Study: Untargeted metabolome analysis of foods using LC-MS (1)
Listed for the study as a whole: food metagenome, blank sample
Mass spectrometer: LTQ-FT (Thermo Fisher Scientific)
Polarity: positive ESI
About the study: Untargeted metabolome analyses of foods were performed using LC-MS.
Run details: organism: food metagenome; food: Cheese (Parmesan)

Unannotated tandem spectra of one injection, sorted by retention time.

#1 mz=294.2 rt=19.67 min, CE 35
276.1 = 100

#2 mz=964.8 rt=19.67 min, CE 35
899.6 = 100 / 898.4 = 58 / 818.4 = 46 / 928.4 = 30 / 844.4 = 27 / 723.2 = 23 / 848.3 = 21 / 903.4 = 20 / 906.4 = 20 / 841.2 = 17

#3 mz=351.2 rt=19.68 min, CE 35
220.1 = 100

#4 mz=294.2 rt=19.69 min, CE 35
276.1 = 100

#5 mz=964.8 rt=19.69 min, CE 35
819.5 = 100 / 844.7 = 43 / 818.2 = 32 / 906.1 = 30 / 750.9 = 14

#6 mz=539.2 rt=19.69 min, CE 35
318.2 = 100 / 521.1 = 76 / 520.4 = 9 / 336.0 = 7 / 228.1 = 6

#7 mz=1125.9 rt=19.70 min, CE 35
878.2 = 100 / 914.4 = 90 / 1067.3 = 32 / 838.6 = 29 / 1126.0 = 27

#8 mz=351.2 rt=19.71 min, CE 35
220.0 = 100 / 221.0 = 97 / 333.9 = 21 / 204.8 = 16 / 293.7 = 15 / 237.3 = 14 / 308.0 = 11 / 202.8 = 10 / 291.1 = 10 / 133.0 = 8 / 223.0 = 7 / 250.0 = 7 / 306.0 = 7 / 249.1 = 6 / 236.1 = 6 / 149.9 = 6 / 280.3 = 6 / 288.1 = 6

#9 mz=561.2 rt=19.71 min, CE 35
543.3 = 100 / 340.2 = 84 / 460.3 = 29 / 489.3 = 24 / 471.3 = 21 / 358.3 = 5

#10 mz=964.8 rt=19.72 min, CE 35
945.9 = 100 / 928.3 = 67 / 674.0 = 62 / 833.4 = 54 / 880.6 = 51 / 901.5 = 46 / 779.3 = 45 / 654.3 = 29 / 782.4 = 29 / 919.1 = 25 / 924.4 = 25 / 813.5 = 23 / 742.5 = 20 / 582.7 = 17 / 788.5 = 13 / 873.8 = 12 / 525.2 = 9

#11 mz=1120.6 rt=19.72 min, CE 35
1032.2 = 100 / 1021.4 = 79 / 882.3 = 46 / 411.6 = 30 / 941.8 = 22 / 990.2 = 22 / 1010.8 = 19 / 719.2 = 16

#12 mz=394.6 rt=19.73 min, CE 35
245.1 = 100 / 330.4 = 74 / 305.2 = 71 / 350.3 = 52 / 376.6 = 51 / 304.1 = 49 / 174.0 = 40 / 265.0 = 37 / 349.0 = 34 / 247.0 = 31 / 263.5 = 25 / 159.9 = 22 / 359.3 = 19 / 377.2 = 16 / 348.2 = 13 / 295.8 = 10 / 284.8 = 8 / 290.8 = 8

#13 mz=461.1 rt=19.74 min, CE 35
242.0 = 100

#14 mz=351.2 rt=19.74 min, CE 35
221.1 = 100 / 220.0 = 63 / 133.0 = 4

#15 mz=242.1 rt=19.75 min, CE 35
170.0 = 100 / 224.0 = 76 / 124.0 = 49 / 152.0 = 33 / 112.9 = 12 / 196.1 = 10 / 225.1 = 6

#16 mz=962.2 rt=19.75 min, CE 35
554.5 = 100 / 943.5 = 94 / 824.9 = 57 / 944.4 = 55 / 962.1 = 48 / 852.3 = 42 / 772.1 = 41 / 702.3 = 32 / 555.6 = 31 / 757.8 = 29 / 422.3 = 7

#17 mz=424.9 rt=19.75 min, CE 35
264.1 = 100 / 294.1 = 66 / 406.3 = 49 / 367.1 = 27 / 293.1 = 25 / 407.2 = 21 / 270.3 = 20 / 288.3 = 18 / 279.0 = 17 / 335.4 = 16 / 156.0 = 13 / 328.2 = 13 / 416.6 = 11 / 360.2 = 10 / 408.0 = 9 / 363.2 = 8 / 380.3 = 8 / 311.0 = 8

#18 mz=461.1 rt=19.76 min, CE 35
242.0 = 100

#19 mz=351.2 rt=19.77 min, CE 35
221.0 = 100 / 220.1 = 82 / 334.1 = 14 / 205.0 = 13 / 308.0 = 12 / 204.4 = 8 / 316.3 = 6 / 203.0 = 6 / 306.1 = 5 / 342.6 = 4

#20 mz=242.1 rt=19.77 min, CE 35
169.9 = 100 / 224.1 = 60 / 124.0 = 41 / 152.0 = 34 / 196.0 = 13 / 112.9 = 4

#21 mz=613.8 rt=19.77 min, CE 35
394.3 = 100 / 499.1 = 33 / 422.2 = 20 / 372.3 = 18 / 395.3 = 15 / 336.2 = 15 / 484.5 = 14 / 515.0 = 13 / 543.4 = 10 / 481.5 = 8 / 549.4 = 6 / 323.3 = 5 / 448.9 = 5

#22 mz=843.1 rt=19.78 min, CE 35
825.6 = 100 / 584.9 = 90 / 824.3 = 88 / 624.3 = 61 / 623.5 = 61 / 696.6 = 57 / 712.0 = 47 / 413.6 = 44 / 652.2 = 43 / 566.5 = 43 / 726.4 = 32 / 744.4 = 32 / 700.5 = 23 / 551.1 = 19 / 602.4 = 14

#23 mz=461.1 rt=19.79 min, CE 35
242.1 = 100

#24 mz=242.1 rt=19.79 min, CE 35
170.0 = 100 / 224.1 = 90 / 123.9 = 51 / 152.0 = 41 / 113.0 = 14 / 196.1 = 11 / 225.1 = 7 / 210.2 = 6

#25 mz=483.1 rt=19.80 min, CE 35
264.0 = 100

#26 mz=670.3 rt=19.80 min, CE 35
532.4 = 100 / 539.2 = 75 / 410.0 = 68 / 605.9 = 40 / 451.1 = 34 / 478.8 = 32 / 264.2 = 28 / 521.3 = 19 / 571.4 = 18 / 390.6 = 14 / 650.3 = 13 / 604.3 = 13 / 563.8 = 12 / 488.7 = 11 / 429.7 = 9 / 653.3 = 8 / 495.4 = 6

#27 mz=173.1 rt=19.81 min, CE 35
131.9 = 100 / 155.1 = 97 / 127.0 = 51 / 116.2 = 46 / 156.0 = 31 / 86.2 = 25 / 113.0 = 15 / 145.0 = 15 / 96.8 = 14 / 84.1 = 10 / 99.0 = 8

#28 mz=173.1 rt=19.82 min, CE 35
154.9 = 100 / 116.0 = 55 / 145.1 = 46 / 127.1 = 33 / 132.1 = 23 / 156.2 = 19 / 130.1 = 14 / 126.0 = 10 / 141.0 = 10 / 131.1 = 7

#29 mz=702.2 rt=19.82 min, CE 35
483.3 = 100 / 585.2 = 13 / 527.8 = 13 / 264.2 = 11 / 571.3 = 10 / 664.2 = 10 / 472.2 = 7 / 587.3 = 7 / 452.2 = 5

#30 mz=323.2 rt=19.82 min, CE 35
192.0 = 100 / 305.1 = 16 / 132.0 = 13 / 231.2 = 12 / 306.2 = 7 / 117.2 = 6 / 194.0 = 6
